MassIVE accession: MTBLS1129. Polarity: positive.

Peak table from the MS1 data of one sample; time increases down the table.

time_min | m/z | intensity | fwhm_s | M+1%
3.84 | 497.310 | 1.2e5 | 2 | -
3.84 | 496.070 | 1.1e5 | 2 | -
3.84 | 495.820 | 1.0e5 | 2 | 53
3.84 | 976.084 | 6.7e4 | 2 | 87
3.84 | 491.561 | 6.3e4 | 2 | 49
3.84 | 492.803 | 6.0e4 | 2 | 48
3.84 | 491.814 | 6.0e4 | 2 | -
3.84 | 493.049 | 5.3e4 | 2 | -
3.84 | 649.405 | 4.8e4 | 2 | 110
3.84 | 498.798 | 2.6e4 | 1 | -
3.84 | 978.554 | 2.4e4 | 2 | 99
3.84 | 651.054 | 2.1e4 | 1 | 81
3.84 | 498.031 | 2.1e4 | 2 | -
3.84 | 512.552 | 1.7e4 | 2 | -
3.84 | 513.790 | 1.7e4 | 1 | 51
3.84 | 638.052 | 1.6e4 | 2 | 102
3.84 | 512.803 | 1.5e4 | 1 | -
3.84 | 660.374 | 1.3e4 | 2 | -
3.84 | 500.034 | 9.5e3 | 2 | -
3.84 | 984.065 | 8.4e3 | 2 | 102
3.84 | 502.283 | 7.5e3 | 1 | -
3.84 | 499.283 | 7.3e3 | 2 | 53
3.84 | 987.614 | 7.3e3 | 2 | -
3.85 | 677.395 | 1.3e4 | 3 | -
3.85 | 995.614 | 1.2e5 | 2 | 100
3.85 | 502.820 | 6.9e4 | 2 | -
3.85 | 998.091 | 6.5e4 | 2 | 99
3.85 | 502.571 | 6.4e4 | 2 | -
3.85 | 504.059 | 5.7e4 | 2 | -
3.85 | 503.802 | 5.6e4 | 3 | 49
3.85 | 664.082 | 4.3e4 | 2 | 100
3.85 | 507.800 | 2.7e4 | 2 | -
3.85 | 507.576 | 2.5e4 | 2 | -
3.85 | 509.036 | 2.3e4 | 2 | -
3.85 | 508.813 | 2.3e4 | 2 | -
3.85 | 523.806 | 2.1e4 | 2 | -
3.85 | 510.540 | 2.1e4 | 1 | 45
3.85 | 665.729 | 1.9e4 | 2 | 95
3.85 | 510.789 | 1.9e4 | 1 | 27
3.85 | 525.051 | 1.6e4 | 2 | -
